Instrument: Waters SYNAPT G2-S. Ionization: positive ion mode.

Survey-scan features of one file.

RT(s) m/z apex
470 259.168 8.0e2
470 100.510 4.5e2
470 230.142 3.4e2
470 321.240 3.3e2
470 100.076 1.7e2
470 120.081 1.6e2
475 235.167 1.1e3
475 117.960 8.7e2
475 329.228 7.4e2
475 337.199 4.9e2
475 247.167 4.4e2
475 305.211 3.2e2
475 101.959 2.5e2
475 311.183 2.2e2
478 337.233 1.2e3
478 237.147 8.3e2
478 186.186 7.1e2
478 245.151 4.8e2
478 323.218 4.4e2
478 174.090 4.0e2
478 133.974 2.7e2
482 351.212 9.9e2
482 174.128 9.1e2
482 213.144 4.9e2
482 663.342 1.3e2
487 436.344 1.1e3
487 261.130 5.0e2
487 283.186 2.9e2
490 385.179 1.6e3
490 249.183 1.4e3
490 367.245 5.9e2
490 165.991 4.5e2
490 221.163 2.0e2
490 307.225 1.7e2
495 271.188 1.6e3
495 325.198 6.7e2
495 295.223 3.8e2
495 305.207 3.6e2
498 237.149 1.6e3
498 124.965 1.1e3
498 321.203 7.6e2
498 280.096 2.5e2
498 215.890 2.2e2
498 305.157 1.8e2
503 317.209 3.9e2
503 178.122 3.0e2
503 414.336 2.8e2
503 321.239 2.6e2
503 295.151 1.9e2
506 263.198 1.5e3
506 383.308 4.6e2
510 133.064 1.1e3
510 293.210 7.8e2
510 144.985 4.2e2
510 351.251 4.0e2
510 322.271 3.3e2
510 143.980 2.7e2
515 508.384 4.8e2
515 105.034 3.9e2
515 252.874 2.3e2
515 290.075 2.1e2
518 329.209 5.5e2
518 242.847 4.4e2
518 339.159 2.7e2
523 279.193 1.8e3
523 827.707 7.0e2
523 578.517 5.1e2
523 320.864 5.0e2
523 136.112 2.9e2
526 273.184 5.8e2
526 519.329 5.4e2
526 361.235 4.6e2
526 319.225 4.5e2
526 429.243 3.9e2
526 231.121 2.9e2
526 388.849 2.5e2
531 349.235 8.1e2
531 185.115 6.4e2
531 482.812 6.1e2
531 220.111 5.7e2
531 252.877 5.3e2
531 300.886 4.2e2
531 216.923 3.9e2
531 224.030 3.7e2
531 278.902 3.6e2
531 322.867 3.1e2
531 221.116 3.0e2
531 200.863 2.7e2
531 107.967 2.2e2
531 353.173 2.1e2
535 226.952 1.7e3
535 536.163 4.2e2
535 420.883 3.0e2
535 242.925 2.6e2
538 550.430 1.5e3
538 343.221 7.6e2
538 321.240 7.4e2
538 498.900 3.3e2
538 135.003 3.3e2
538 128.954 3.1e2
538 136.048 2.7e2
538 621.399 2.2e2
543 291.229 1.8e3
543 482.313 1.0e3
543 362.926 9.1e2
543 604.540 8.8e2
543 430.912 7.6e2
543 848.759 5.1e2
543 409.265 3.7e2
543 227.126 3.3e2
543 634.874 3.0e2
543 327.230 3.0e2
543 290.074 2.7e2
546 184.889 1.8e3
546 438.287 7.4e2
546 416.275 5.2e2
546 751.513 5.0e2
546 383.183 3.4e2
546 329.189 3.3e2
551 158.964 1.1e3
551 307.224 9.6e2
551 399.213 9.0e2
551 831.741 8.9e2
551 707.488 8.5e2
551 315.231 7.3e2
551 839.750 5.0e2
551 317.133 4.9e2
551 302.079 3.2e2
551 177.102 3.0e2
551 359.204 3.0e2
555 517.368 1.6e3
555 575.411 1.5e3
555 619.437 1.4e3
555 549.486 1.3e3
555 305.245 1.2e3
555 677.480 9.3e2
555 523.472 7.8e2
555 832.741 7.7e2
555 369.349 7.5e2
555 395.239 6.8e2
555 443.297 5.0e2
555 658.512 3.3e2
555 277.105 2.6e2
555 338.341 2.4e2
559 801.691 1.7e3
559 199.181 1.2e3
559 105.954 8.8e2
559 220.113 8.3e2
559 589.429 8.3e2
559 614.482 6.0e2
559 377.264 5.4e2
559 149.082 5.3e2
559 423.276 5.2e2
559 441.296 5.0e2
559 374.303 4.5e2
559 844.690 4.1e2
559 226.159 3.8e2
559 207.111 3.7e2
559 309.167 3.6e2
559 351.256 3.4e2
559 118.065 2.9e2
559 207.098 2.9e2
559 308.209 2.8e2
559 134.071 2.8e2
559 702.532 2.5e2
559 321.203 2.5e2
559 277.141 2.0e2
559 325.161 2.0e2
563 144.102 1.7e3
563 171.149 1.7e3
563 301.075 1.4e3
563 622.471 1.1e3
563 501.376 8.7e2
563 545.402 8.5e2
563 233.078 6.4e2
563 664.515 6.2e2
563 429.261 5.9e2
563 137.108 5.2e2
563 261.146 5.2e2
563 377.326 4.7e2
563 393.297 4.6e2
563 255.120 4.2e2
563 279.158 3.9e2
563 329.244 3.8e2
563 249.146 3.5e2
563 349.187 3.2e2
563 134.097 3.1e2
563 405.261 2.9e2
563 329.208 2.8e2
563 379.245 2.7e2
563 323.145 2.4e2
563 165.139 2.1e2
563 167.117 2.0e2
566 261.110 1.3e3
566 179.064 1.2e3
566 457.349 1.0e3
566 187.126 9.7e2
566 282.221 7.0e2
566 319.262 6.6e2
566 473.341 6.1e2
566 317.136 6.0e2
566 166.084 5.7e2
566 285.130 5.4e2
566 215.089 5.1e2
566 251.126 4.3e2
566 442.299 3.8e2
566 391.281 3.7e2
566 692.496 3.2e2
566 153.103 2.6e2
566 265.141 2.5e2
566 237.110 2.2e2
566 493.353 2.0e2
566 200.237 1.8e2
571 663.464 1.7e3
571 427.302 1.4e3
571 261.131 9.9e2
571 144.982 9.9e2
571 339.251 8.6e2
571 201.073 8.0e2
571 243.122 5.6e2
571 409.289 4.3e2
571 176.119 4.1e2
571 139.098 4.1e2
571 138.055 3.9e2
571 175.132 3.9e2
571 195.123 3.9e2
571 317.120 3.8e2
571 343.172 3.7e2
571 373.219 3.5e2
571 796.737 3.4e2
571 289.126 2.7e2
571 165.102 2.6e2
571 126.078 2.6e2
571 361.146 2.5e2
571 661.461 2.2e2
571 307.152 2.2e2
571 349.199 2.0e2
574 125.083 1.8e3
574 801.693 1.8e3
574 213.146 9.8e2
574 123.092 9.1e2
574 243.120 7.9e2
574 158.097 6.8e2
574 111.092 6.5e2
574 165.114 6.4e2
574 110.072 5.0e2
574 843.683 5.0e2
574 109.076 4.9e2
574 130.065 4.4e2
574 329.194 4.3e2
574 559.416 3.9e2
574 351.213 2.9e2
574 257.100 2.3e2
574 221.075 2.2e2
574 793.564 2.0e2
579 270.281 8.9e2
579 174.128 8.0e2
579 284.294 4.2e2
579 305.157 4.1e2
579 335.254 3.4e2
579 180.113 3.4e2
579 147.091 2.8e2
579 178.134 2.7e2
579 267.158 2.5e2
579 190.134 1.9e2
583 103.956 1.5e3
583 313.162 3.2e2
583 263.163 3.1e2
583 349.182 2.8e2
583 703.547 2.7e2
583 188.119 2.2e2
583 282.280 2.1e2
583 280.193 2.0e2
583 316.179 1.4e2
587 114.066 6.6e2
587 250.178 5.7e2
587 231.121 4.9e2
587 104.071 4.4e2
587 146.981 4.3e2
587 354.285 4.3e2
587 114.092 3.9e2
587 308.206 3.4e2
587 149.107 3.1e2
587 771.615 2.9e2
587 262.181 2.5e2
587 161.109 2.5e2
587 221.162 2.4e2
587 455.275 2.2e2
587 150.092 2.2e2
587 190.108 1.5e2
587 377.176 1.4e2
591 236.168 1.1e3
591 545.400 9.0e2
591 271.152 6.9e2
591 349.271 5.2e2
591 151.124 4.0e2
591 136.022 3.5e2
591 164.108 2.2e2
591 394.301 1.9e2
591 332.213 1.6e2
594 603.535 1.2e3
594 549.335 5.0e2
594 151.098 3.8e2
594 304.300 3.4e2
594 295.152 2.5e2
594 174.103 2.2e2
594 745.589 2.1e2
594 605.539 2.0e2
594 211.095 1.9e2
594 164.092 1.7e2
594 158.154 1.6e2
594 160.096 1.6e2
594 319.228 1.2e2
599 201.076 5.2e2
599 163.098 4.6e2
599 359.201 2.2e2
599 126.067 2.1e2
599 106.065 1.4e2
602 201.111 4.3e2
602 273.094 3.8e2
602 829.726 3.6e2
602 229.105 3.1e2
602 207.099 2.4e2
602 262.114 1.8e2
607 363.250 1.2e3
607 219.107 2.7e2
607 329.158 2.3e2
607 279.157 2.2e2
607 226.159 2.1e2
607 289.176 1.8e2
607 405.174 1.8e2
607 167.091 1.7e2
607 321.239 1.3e2
610 331.209 6.6e2
610 177.113 3.9e2
610 771.605 3.4e2
610 280.096 3.1e2
610 194.128 2.7e2
610 221.114 2.5e2
615 383.313 9.5e2
615 471.364 8.2e2
615 245.100 7.8e2
615 138.103 7.3e2
615 427.339 6.9e2
615 187.095 4.9e2
615 157.084 4.1e2
615 355.070 4.0e2
615 175.133 3.8e2
615 343.175 3.3e2
615 163.123 2.7e2
615 138.091 2.5e2
615 192.139 2.2e2
618 218.108 5.3e2
618 166.109 2.3e2
618 290.075 2.2e2
618 171.120 1.8e2
618 220.106 1.7e2
618 181.134 1.1e2
622 247.166 5.8e2
622 802.698 5.6e2
622 326.379 2.0e2
622 202.134 1.4e2
622 299.218 1.1e2
626 315.178 7.6e2
626 577.372 4.7e2
626 233.113 2.1e2
626 368.427 1.8e2
626 184.112 1.5e2
626 361.237 1.3e2
626 121.076 1.2e2
630 259.152 3.3e2
630 824.764 2.8e2
630 192.174 2.1e2
630 221.152 2.1e2
630 797.741 2.0e2
630 135.004 1.8e2
630 126.067 1.8e2
630 579.529 1.7e2
634 305.153 4.4e2
634 155.155 3.3e2
634 149.024 2.7e2
634 399.249 2.4e2
634 127.086 1.7e2
634 550.622 1.5e2
638 441.354 4.2e2
638 107.060 3.4e2
638 235.130 2.6e2
638 325.272 2.4e2
638 429.323 1.7e2
638 303.143 1.7e2
638 232.170 1.5e2
638 263.200 1.3e2
642 125.107 4.3e2
642 245.136 4.1e2
642 239.091 3.4e2
642 375.218 2.3e2
642 299.181 2.3e2
642 178.159 1.9e2
642 295.154 1.5e2
642 243.084 1.5e2
